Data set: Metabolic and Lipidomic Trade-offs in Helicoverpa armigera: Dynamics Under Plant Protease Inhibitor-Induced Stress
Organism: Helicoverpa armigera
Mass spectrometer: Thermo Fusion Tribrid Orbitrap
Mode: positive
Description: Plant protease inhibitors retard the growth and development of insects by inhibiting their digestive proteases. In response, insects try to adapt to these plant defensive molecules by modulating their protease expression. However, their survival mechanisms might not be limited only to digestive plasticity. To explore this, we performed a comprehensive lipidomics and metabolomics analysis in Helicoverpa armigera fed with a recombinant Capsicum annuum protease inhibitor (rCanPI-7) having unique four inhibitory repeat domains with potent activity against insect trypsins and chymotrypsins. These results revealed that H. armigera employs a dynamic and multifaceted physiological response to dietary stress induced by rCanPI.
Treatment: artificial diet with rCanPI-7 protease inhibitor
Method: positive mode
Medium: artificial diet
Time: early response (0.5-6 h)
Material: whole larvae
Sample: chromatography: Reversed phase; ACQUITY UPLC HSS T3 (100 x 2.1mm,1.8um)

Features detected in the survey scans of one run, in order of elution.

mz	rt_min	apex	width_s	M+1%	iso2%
379.119	0.55	3.6e5	4	-	-
365.103	0.55	2.6e5	6	-	-
384.770	0.55	1.5e5	7	38	-
527.155	0.55	1.4e5	6	-	-
266.073	0.55	1.3e5	4	-	-
462.193	0.55	1.1e5	6	-	-
440.211	0.58	9.4e5	8	20	-
563.218	0.58	6.5e5	8	29	7
268.102	0.58	4.4e5	6	-	-
387.152	0.58	4.4e5	14	24	-
485.355	0.58	4.4e5	7	24	-
282.118	0.58	3.1e5	6	-	-
399.221	0.58	2.9e5	8	19	-
502.215	0.58	2.8e5	5	-	-
362.190	0.58	2.6e5	6	-	-
266.158	0.58	2.1e5	8	-	-
707.332	0.58	1.8e5	6	29	-
521.332	0.58	1.8e5	6	-	-
278.121	0.58	1.8e5	6	-	-
333.163	0.58	1.7e5	6	-	-
578.210	0.58	1.7e5	10	40	-
315.110	0.58	1.7e5	6	-	-
395.092	0.58	1.6e5	7	-	-
282.113	0.58	1.4e5	10	-	-
610.316	0.58	1.4e5	8	-	-
522.200	0.58	1.4e5	8	-	-
519.189	0.58	1.4e5	6	-	-
383.190	0.58	1.3e5	8	-	-
354.127	0.58	1.3e5	6	-	-
559.233	0.58	1.2e5	8	-	-
325.111	0.58	1.1e5	6	-	-
453.174	0.58	9.8e4	8	-	-
347.133	0.58	9.7e4	8	-	-
511.248	0.58	9.4e4	8	-	-
302.194	0.58	8.6e4	8	-	-
769.268	0.58	7.5e4	8	-	-
660.295	0.58	7.3e4	6	-	-
312.128	0.58	6.4e4	8	-	-
559.305	0.58	6.1e4	10	-	-
640.435	0.58	6.0e4	8	-	-
328.137	0.58	5.7e4	10	-	-
553.258	0.58	5.7e4	8	-	-
428.247	0.58	5.2e4	9	-	-
255.132	0.58	5.0e4	7	-	-
498.300	0.58	4.9e4	7	-	-
1098.534	0.58	4.9e4	6	-	-
569.289	0.58	4.8e4	6	-	-
375.164	0.58	4.7e4	14	-	-
537.263	0.58	4.5e4	8	-	-
265.110	0.61	1.0e6	11	15	-
282.047	0.61	3.5e5	9	-	-
403.195	0.61	3.4e5	12	24	-
307.042	0.61	3.2e5	7	-	-
437.179	0.61	3.1e5	14	27	-
280.090	0.61	2.8e5	10	-	-
267.143	0.61	2.5e5	10	-	-
260.051	0.61	2.4e5	7	-	-
254.159	0.61	2.3e5	10	11	-
478.167	0.61	2.1e5	9	-	-
494.184	0.61	1.9e5	10	-	-
273.046	0.61	1.9e5	7	-	-
537.300	0.61	1.8e5	11	33	-
553.295	0.61	1.8e5	9	37	-
381.077	0.61	1.7e5	7	-	-
388.252	0.61	1.5e5	11	-	-
336.211	0.61	1.4e5	5	-	-
389.179	0.61	1.4e5	12	-	-
543.129	0.61	1.3e5	7	-	-
300.200	0.61	1.3e5	13	-	-
557.144	0.61	1.3e5	7	-	-
279.132	0.61	1.2e5	11	-	-
432.278	0.61	1.2e5	13	-	-
273.143	0.61	1.2e5	8	-	-
294.153	0.61	1.1e5	10	-	-
515.113	0.61	1.1e5	9	-	-
476.304	0.61	1.0e5	9	28	-
286.174	0.61	9.9e4	11	-	-
760.431	0.61	9.9e4	10	-	-
336.153	0.61	9.6e4	9	-	-
339.226	0.61	9.5e4	9	-	-
433.205	0.61	8.8e4	8	-	-
480.277	0.61	8.7e4	16	-	-
316.210	0.61	8.3e4	13	-	-
269.159	0.61	8.2e4	11	-	-
520.329	0.61	8.1e4	9	-	-
302.169	0.61	7.8e4	9	-	-
472.273	0.61	7.3e4	9	-	-
361.097	0.61	7.3e4	9	-	-
343.195	0.61	6.8e4	12	-	-
270.191	0.61	6.8e4	7	-	-
286.138	0.61	6.7e4	7	-	-
343.159	0.61	6.6e4	8	-	-
716.358	0.61	6.6e4	7	-	-
326.205	0.61	6.5e4	13	-	-
603.274	0.61	6.5e4	10	-	-
261.143	0.61	6.4e4	11	-	-
648.271	0.61	6.4e4	7	-	-
456.206	0.61	6.4e4	8	-	-
350.084	0.61	6.3e4	7	-	-
322.053	0.61	6.0e4	9	-	-
440.247	0.61	5.5e4	9	-	-
316.185	0.61	5.5e4	7	-	-
608.382	0.61	5.2e4	8	-	-
360.148	0.61	5.2e4	10	-	-
318.200	0.61	5.2e4	17	-	-
560.324	0.61	5.0e4	8	-	-
585.370	0.61	4.9e4	10	-	-
564.356	0.61	4.8e4	8	-	-
357.211	0.61	4.8e4	7	-	-
330.200	0.61	4.8e4	7	-	-
302.205	0.61	4.7e4	11	-	-
373.242	0.61	4.7e4	9	-	-
268.164	0.61	4.6e4	11	-	-
285.133	0.61	4.4e4	7	-	-
284.097	0.61	4.4e4	8	-	-
321.129	0.64	1.0e6	9	14	-
283.173	0.64	4.0e5	13	18	-
365.155	0.64	3.0e5	9	-	-
415.099	0.64	2.9e5	11	-	-
409.181	0.64	2.2e5	9	-	-
273.119	0.64	2.1e5	7	-	-
453.207	0.64	1.5e5	9	-	-
371.238	0.64	1.4e5	7	-	-
261.129	0.64	1.3e5	11	-	-
288.190	0.64	1.2e5	14	-	-
375.127	0.64	1.1e5	13	-	-
616.166	0.64	1.1e5	9	-	-
239.147	0.64	1.0e5	13	-	-
274.067	0.64	9.8e4	9	-	-
340.257	0.64	9.5e4	14	-	-
575.256	0.64	9.4e4	7	-	-
222.987	0.64	9.2e4	7	-	-
541.259	0.64	9.0e4	7	-	-
327.199	0.64	8.4e4	13	-	-
401.284	0.64	8.3e4	11	-	-
336.068	0.64	8.2e4	7	-	-
453.341	0.64	8.1e4	13	-	-
317.098	0.64	7.4e4	9	-	-
272.159	0.64	6.4e4	9	-	-
591.250	0.64	5.4e4	7	-	-
399.125	0.64	5.0e4	7	-	-
310.174	0.64	4.8e4	9	-	-
395.192	0.64	4.8e4	7	-	-
257.146	0.64	4.8e4	7	-	-
361.124	0.64	4.7e4	7	-	-
285.035	0.64	4.6e4	7	-	-
377.143	0.67	7.6e5	13	19	-
425.108	0.67	5.9e5	11	23	9
257.991	0.67	3.1e5	7	-	-
281.007	0.67	3.0e5	7	-	-
263.137	0.67	1.6e5	11	-	-
344.226	0.67	1.5e5	11	-	-
255.216	0.67	1.5e5	9	-	-
283.050	0.67	1.3e5	11	-	-
395.068	0.67	1.2e5	11	-	-
369.188	0.67	9.5e4	9	-	-
356.156	0.67	8.0e4	7	-	-
260.195	0.67	6.9e4	13	-	-
320.158	0.67	6.9e4	9	-	-
483.073	0.67	6.3e4	7	-	-
273.073	0.67	6.2e4	7	-	-
269.124	0.67	6.0e4	7	-	-
415.252	0.67	5.6e4	11	-	-
357.237	0.67	5.6e4	18	-	-
523.252	0.67	5.4e4	11	-	-
342.236	0.67	4.6e4	7	-	-
403.134	0.67	4.6e4	7	-	-
281.105	0.70	7.7e5	13	13	-
349.160	0.70	1.4e5	9	-	-
299.253	0.70	1.3e5	13	-	-
369.211	0.70	1.3e5	9	-	-
443.320	0.70	1.1e5	11	-	-
608.292	0.70	1.0e5	9	-	-
312.190	0.70	9.8e4	14	-	-
481.275	0.70	8.5e4	11	-	-
497.259	0.70	7.4e4	9	-	-
288.201	0.70	6.1e4	9	-	-
342.200	0.70	5.8e4	11	-	-
353.061	0.70	5.2e4	7	-	-
584.316	0.70	5.1e4	7	-	-
267.205	0.70	5.0e4	7	-	-
576.336	0.70	5.0e4	9	-	-
461.319	0.70	4.9e4	13	-	-
354.177	0.70	4.8e4	7	-	-
306.211	0.70	4.7e4	9	-	-
279.168	0.70	4.6e4	11	-	-
387.139	0.73	6.5e5	9	22	-
784.396	0.73	3.8e5	9	36	-
300.191	0.73	2.4e5	7	-	-
554.251	0.73	2.3e5	9	31	-
479.249	0.73	2.0e5	16	-	-
570.337	0.73	1.7e5	9	35	-
328.231	0.73	1.6e5	9	-	-
606.277	0.73	1.5e5	16	33	-
459.304	0.73	1.2e5	14	-	-
363.078	0.73	1.2e5	9	-	-
566.305	0.73	1.1e5	13	-	-
746.441	0.73	1.1e5	11	45	-
592.207	0.73	1.1e5	9	-	-
267.178	0.73	1.0e5	7	-	-
